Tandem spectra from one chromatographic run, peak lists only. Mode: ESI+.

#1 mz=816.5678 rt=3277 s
top [> 70 %]:
631.6281
high [30–70 %]:
675.5648
mid [10–30 %]:
184.0361
low [≤ 10 %]:
630.8497 629.6223

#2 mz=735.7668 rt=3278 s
top [> 70 %]:
368.3875
high [30–70 %]:
184.0728
mid [10–30 %]:
185.0764

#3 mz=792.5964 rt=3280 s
top [> 70 %]:
651.6078
mid [10–30 %]:
184.0892 607.6487
low [≤ 10 %]:
606.6774

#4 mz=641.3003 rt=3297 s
top [> 70 %]:
624.1572 585.4363
high [30–70 %]:
309.3099 267.3198
mid [10–30 %]:
584.4384 339.9990 622.7120
low [≤ 10 %]:
529.3622

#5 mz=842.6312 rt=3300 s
top [> 70 %]:
184.0729
high [30–70 %]:
657.5753 311.2933
low [≤ 10 %]:
277.2162 283.2612

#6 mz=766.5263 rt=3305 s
top [> 70 %]:
184.0728
mid [10–30 %]:
625.5171 339.2883
low [≤ 10 %]:
124.9994

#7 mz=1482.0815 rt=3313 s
top [> 70 %]:
735.6576 747.6698 748.6649
high [30–70 %]:
734.6377 746.6678 736.6438
mid [10–30 %]:
766.6219 716.4974 761.6708 749.6197 1423.1500
low [≤ 10 %]:
760.6678 762.7141 750.7216 929.8654 931.7729 919.8264 930.7764 730.6840 745.8019 918.1973

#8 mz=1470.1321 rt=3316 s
top [> 70 %]:
184.0729
mid [10–30 %]:
185.0764 124.9995
low [≤ 10 %]:
98.9837 186.0770

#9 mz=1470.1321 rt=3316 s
top [> 70 %]:
735.7221
high [30–70 %]:
734.7269 736.6804
mid [10–30 %]:
749.7332
low [≤ 10 %]:
750.6962 748.7310 918.7520 1411.3247 919.7853

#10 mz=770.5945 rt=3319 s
top [> 70 %]:
184.0678
high [30–70 %]:
727.4933
mid [10–30 %]:
185.0298
low [≤ 10 %]:
186.0583 629.5663 647.5870

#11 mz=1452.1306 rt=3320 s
top [> 70 %]:
718.6823
high [30–70 %]:
734.6438
mid [10–30 %]:
748.6616 732.7137 917.7180
low [≤ 10 %]:
717.9241 735.6411 716.7037 1393.2050 901.7253

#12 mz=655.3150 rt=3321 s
top [> 70 %]:
638.1357
high [30–70 %]:
281.2810
mid [10–30 %]:
339.9874
low [≤ 10 %]:
636.6765 341.3350 371.2574 369.3669 263.2719

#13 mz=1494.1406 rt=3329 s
top [> 70 %]:
760.6008 734.5932
mid [10–30 %]:
774.6172 748.6271
low [≤ 10 %]:
943.6592 917.7041 1435.0685

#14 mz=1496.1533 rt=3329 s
top [> 70 %]:
761.7290 735.7108
high [30–70 %]:
734.7357 760.7352 762.6997 736.6704
mid [10–30 %]:
749.6998 775.7300 1437.2391
low [≤ 10 %]:
774.7435 776.7113 748.7023 750.7004 918.7874 944.7628 945.8879 919.7739

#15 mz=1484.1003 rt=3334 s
top [> 70 %]:
718.6682 766.6306
high [30–70 %]:
768.6091
mid [10–30 %]:
780.8554 716.5800 736.6141 748.7330 734.5992 721.5718 749.7935 750.8198
low [≤ 10 %]:
763.7411 735.7732 1425.3300 949.8267 717.7850 1104.7172 738.6770 767.5334 722.7018 764.5566 747.8514

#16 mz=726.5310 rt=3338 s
top [> 70 %]:
365.2740 364.2792
high [30–70 %]:
366.2507 708.5560
mid [10–30 %]:
362.2885 363.3389 361.2494
low [≤ 10 %]:
707.5793 585.5391

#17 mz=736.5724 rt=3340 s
top [> 70 %]:
184.0728
mid [10–30 %]:
185.0763 186.0770
low [≤ 10 %]:
124.9994

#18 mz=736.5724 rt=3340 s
top [> 70 %]:
184.0595
mid [10–30 %]:
185.0694 186.0968

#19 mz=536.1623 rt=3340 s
top [> 70 %]:
281.0501
high [30–70 %]:
299.0607 415.0353 149.0443
mid [10–30 %]:
147.0651 344.9753 341.0166 221.0835 326.9648 359.0273 223.0629
low [≤ 10 %]:
167.0549 239.0941 503.1067

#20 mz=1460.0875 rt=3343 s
top [> 70 %]:
718.6530
high [30–70 %]:
692.7258 742.7418
mid [10–30 %]:
909.8252 744.7366 768.7599 782.9082 716.8782 858.8480
low [≤ 10 %]:
1078.9288 886.0129 901.8383 722.8818 732.7852 502.5589 756.7782 1442.0588 737.6689 682.9445 706.7814 1105.9335 887.9286

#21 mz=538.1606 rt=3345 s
top [> 70 %]:
283.0474 281.0501 417.0334 149.0443 301.0579
high [30–70 %]:
299.0607 282.0504
mid [10–30 %]:
300.0609 147.0649 343.0143 346.9719 151.0409 328.9617 416.0358 361.0253 221.0837 223.0645 415.0344
low [≤ 10 %]:
167.0547 225.0580 341.0172 344.9744

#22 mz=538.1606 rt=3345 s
top [> 70 %]:
521.1953
high [30–70 %]:
505.1501
low [≤ 10 %]:
283.0735 520.4789 281.0414 282.0505

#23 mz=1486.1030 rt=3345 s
top [> 70 %]:
768.7389 718.6463
mid [10–30 %]:
782.7156 951.7949 732.7190
low [≤ 10 %]:
1427.2333 901.7070 892.6835

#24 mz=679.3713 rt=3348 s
top [> 70 %]:
662.4171 323.3501
high [30–70 %]:
322.0351
mid [10–30 %]:
305.3318 661.7557 623.6193
low [≤ 10 %]:
660.7681

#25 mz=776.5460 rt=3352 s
top [> 70 %]:
184.0728
high [30–70 %]:
386.2758 198.0882 387.2786
mid [10–30 %]:
385.2730 199.0921 391.2776
low [≤ 10 %]:
293.3010 185.0760 390.2737 471.1891 755.6507 646.1931 746.8596 492.1738 353.2216 635.5379 751.5101 635.4762 395.2520 268.3325 699.5265

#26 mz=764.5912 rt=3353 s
top [> 70 %]:
184.0728
high [30–70 %]:
186.0771 185.0763
mid [10–30 %]:
187.0806
low [≤ 10 %]:
124.9991

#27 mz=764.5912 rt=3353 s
top [> 70 %]:
184.0527
high [30–70 %]:
186.0376 185.0313
mid [10–30 %]:
187.0800
low [≤ 10 %]:
721.5732

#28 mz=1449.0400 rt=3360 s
top [> 70 %]:
724.6194 725.6472
high [30–70 %]:
364.2872
mid [10–30 %]:
947.9105 946.8651 361.2835
low [≤ 10 %]:
583.6036 584.5774 365.2991 362.3001 707.6750 706.6715

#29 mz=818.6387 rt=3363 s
top [> 70 %]:
677.6319 184.0835
high [30–70 %]:
633.6904
mid [10–30 %]:
760.7149 759.6886
low [≤ 10 %]:
552.4191 632.7707

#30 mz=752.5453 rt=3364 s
top [> 70 %]:
391.3254 365.3030 734.6468
high [30–70 %]:
390.3447 364.2943 392.3006 611.6055 366.2930 388.3267 389.3277
mid [10–30 %]:
362.3086 387.3465 363.3189 361.3019
low [≤ 10 %]:
610.6108 735.6879 609.6796 583.6027

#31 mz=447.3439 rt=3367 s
top [> 70 %]:
289.1416 141.1268
high [30–70 %]:
307.1978
mid [10–30 %]:
99.1301
low [≤ 10 %]:
149.0807

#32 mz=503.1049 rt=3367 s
top [> 70 %]:
281.0500 149.0444 415.0352
high [30–70 %]:
299.0608 344.9749
mid [10–30 %]:
147.0650 221.0835 341.0169 326.9644 359.0276
low [≤ 10 %]:
264.2680 239.0943 167.0544 503.1056 280.2614

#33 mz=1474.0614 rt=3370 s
top [> 70 %]:
724.6672
high [30–70 %]:
706.4971 750.7432
mid [10–30 %]:
364.3496 972.9388 768.7231
low [≤ 10 %]:
609.5552 749.3792 782.7322 842.6018 1299.9539 756.5539 390.2850 712.7457 732.7029 796.7561 946.8746 387.2162 819.0009 361.3728 1097.7729 484.5081

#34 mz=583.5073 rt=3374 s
top [> 70 %]:
279.2852
high [30–70 %]:
527.3889 565.5494
mid [10–30 %]:
491.5287 269.3133 285.2451
low [≤ 10 %]:
509.5967 277.2766 203.1989 261.2847 369.4536 267.2445 271.2453 187.1808 287.2755 566.6103 471.4695 547.6321 425.4369 157.1336 297.2521 149.1135

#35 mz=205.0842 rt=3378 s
top [> 70 %]:
149.1390
low [≤ 10 %]:
194.9888 135.1602 163.2042 177.1791 188.1099

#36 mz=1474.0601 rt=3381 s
top [> 70 %]:
716.6335 760.7029
high [30–70 %]:
751.8287 1417.2552 725.6268 786.8394
mid [10–30 %]:
732.7922 770.7643 974.7787 752.7710 690.7620 774.8523 884.8726 726.7889 750.8011 724.6422 707.6016 943.8359
low [≤ 10 %]:
720.1912 770.0657 519.5469 746.9689

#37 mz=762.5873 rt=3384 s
top [> 70 %]:
184.0661
mid [10–30 %]:
185.0494 186.0874

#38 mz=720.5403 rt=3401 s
top [> 70 %]:
184.0727
mid [10–30 %]:
579.5237 185.0765
low [≤ 10 %]:
186.0769 578.5202 280.2982

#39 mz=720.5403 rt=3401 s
top [> 70 %]:
579.5854
mid [10–30 %]:
578.7776 577.6292
low [≤ 10 %]:
184.0726

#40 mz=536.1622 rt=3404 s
top [> 70 %]:
281.0502
high [30–70 %]:
299.0608 415.0355 149.0444
mid [10–30 %]:
147.0652 341.0164 344.9754 221.0837 326.9649 359.0275
low [≤ 10 %]:
223.0630 167.0550 239.0941 225.0424

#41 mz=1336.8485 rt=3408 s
top [> 70 %]:
337.3955
high [30–70 %]:
1133.9335 787.6934 309.2773 786.8386 770.7603
mid [10–30 %]:
812.6923 953.7742 811.9203 1319.1017 1169.0394 1281.0559 629.7327 797.7966 799.8622 795.9242 796.6364 1072.7246 966.8497 799.0952 734.5717 971.0199

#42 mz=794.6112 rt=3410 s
top [> 70 %]:
653.6375
mid [10–30 %]:
184.0573 652.9702

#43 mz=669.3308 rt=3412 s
top [> 70 %]:
652.1805 295.2465
mid [10–30 %]:
339.9745 277.2699
low [≤ 10 %]:
650.5902

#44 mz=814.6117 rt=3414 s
top [> 70 %]:
184.0216 629.5962
mid [10–30 %]:
185.0624 771.5139 673.6570
low [≤ 10 %]:
186.0301

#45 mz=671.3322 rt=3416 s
top [> 70 %]:
654.3757
high [30–70 %]:
295.3495
mid [10–30 %]:
653.5616 342.0978
low [≤ 10 %]:
341.1172 340.2874

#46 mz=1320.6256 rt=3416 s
top [> 70 %]:
1117.9404
high [30–70 %]:
1116.8700 810.7096 629.6405 955.8464 811.7095
mid [10–30 %]:
628.7202 954.8663 953.7885 791.5359 1115.9990 631.7105 630.6249 792.8976 610.6846 612.6339 1029.5176
low [≤ 10 %]:
1250.0396 782.7088 1125.8687 510.6118 611.9621

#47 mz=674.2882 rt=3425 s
top [> 70 %]:
674.2895
mid [10–30 %]:
656.6869 364.2639
low [≤ 10 %]:
657.4542 655.8484 298.2967 392.3519 311.3001 617.5429 390.3764 618.5500 543.3945 511.5320 223.1824 628.6678 323.3069 283.2891 616.5344 281.3390 381.3581 342.9019 599.4591

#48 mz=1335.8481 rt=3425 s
top [> 70 %]:
812.7680
high [30–70 %]:
1114.8816 952.8090 628.6934 970.7893 1335.8490 1133.0703
mid [10–30 %]:
1317.9312 811.8914 797.8735 796.7354 795.9297 1017.1459 1174.1429 776.9113 770.8547 790.8530 1250.2454 1119.8740 787.8156 798.8416 604.6003

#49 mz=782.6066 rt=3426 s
top [> 70 %]:
184.0814
high [30–70 %]:
723.5684 641.6436
mid [10–30 %]:
599.5806

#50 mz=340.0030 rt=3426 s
top [> 70 %]:
340.0038
high [30–70 %]:
276.0420
mid [10–30 %]:
130.9910
low [≤ 10 %]:
196.9827 218.9845 121.0187 263.0103 105.0238 104.0160 216.9886 168.9877 91.0082 230.0201 124.0221

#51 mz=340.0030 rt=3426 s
top [> 70 %]:
276.0998
mid [10–30 %]:
263.0314 218.8470 104.0883 265.2478
low [≤ 10 %]:
131.0457 321.6575 124.0831 210.1539

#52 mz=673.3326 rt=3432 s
top [> 70 %]:
656.2020
mid [10–30 %]:
297.2737 296.3253
low [≤ 10 %]:
342.0770 295.3343 654.8597 343.0118

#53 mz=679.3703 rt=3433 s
top [> 70 %]:
662.3610 322.0223
high [30–70 %]:
323.3048
mid [10–30 %]:
661.6889 623.4373 305.3183
low [≤ 10 %]:
660.7928

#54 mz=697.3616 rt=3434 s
top [> 70 %]:
679.7844 680.5106
high [30–70 %]:
599.6014 339.9463
mid [10–30 %]:
678.8033 662.8057 641.5557 661.7830 639.8640 573.4540 452.5051 305.3684 580.5325 441.0200 566.6743
low [≤ 10 %]:
424.3649 475.0369 583.6365 522.6272 585.5331 311.3086 581.4406

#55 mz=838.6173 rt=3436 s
top [> 70 %]:
184.0303
high [30–70 %]:
653.5930
mid [10–30 %]:
185.0417
low [≤ 10 %]:
186.0542

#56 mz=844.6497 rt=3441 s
top [> 70 %]:
184.0728 309.2777 281.2467
mid [10–30 %]:
659.5916
low [≤ 10 %]:
703.5616 95.0846

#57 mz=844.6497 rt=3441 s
top [> 70 %]:
659.6522
mid [10–30 %]:
309.2524 786.6746 703.6534 281.2547
low [≤ 10 %]:
184.0231 658.7109 657.7416

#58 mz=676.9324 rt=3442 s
top [> 70 %]:
621.4878
high [30–70 %]:
658.7614 364.2573 659.7021
mid [10–30 %]:
593.4831 183.9996 620.6793
low [≤ 10 %]:
365.4413 367.3453 369.3210 634.6461 618.6896 617.6083 565.4413 392.4572 649.7218 535.5295 640.6022 631.6246 471.3640 337.4192 641.6978

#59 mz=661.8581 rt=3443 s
top [> 70 %]:
605.3730
high [30–70 %]:
549.3106
low [≤ 10 %]:
606.3767 493.2491 550.3176

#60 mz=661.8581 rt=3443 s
top [> 70 %]:
605.4647
high [30–70 %]:
606.4535
mid [10–30 %]:
549.3657
low [≤ 10 %]:
643.6862 550.4147

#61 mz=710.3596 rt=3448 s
top [> 70 %]:
283.3081 297.2793 692.7477 266.3097
high [30–70 %]:
653.6006 311.3156 654.6018 693.6765
mid [10–30 %]:
667.5945 215.1399 361.1697 651.6182 691.7571 675.5793 268.2826 264.3013 598.4407
low [≤ 10 %]:
652.6463 427.4576 394.2770 338.3658 350.3481

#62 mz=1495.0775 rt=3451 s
top [> 70 %]:
720.6617 721.6577
high [30–70 %]:
775.6503 774.6661
mid [10–30 %]:
788.6955 789.6663 734.6912 735.7197
low [≤ 10 %]:
958.7538 1436.1846 957.7313 719.8268 776.6587 904.8353 777.7542

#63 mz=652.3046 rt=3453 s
top [> 70 %]:
283.2767
mid [10–30 %]:
634.7224 509.3651 635.5303
low [≤ 10 %]:
297.3370 633.8809

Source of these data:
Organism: Homo sapiens
MS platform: LTQ Orbitrap Velos
This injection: time: 0 h; method: lipidomics, positive mode, HSS T3 column, LTQ Orbitrap Velos; treatment: icMERS-CoV infection; material: primary human microvascular endothelial cells; extract: MPLEx chloroform phase (lipids)
Project: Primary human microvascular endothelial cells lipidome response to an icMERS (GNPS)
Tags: omics, lipidomics, MERS-CoV
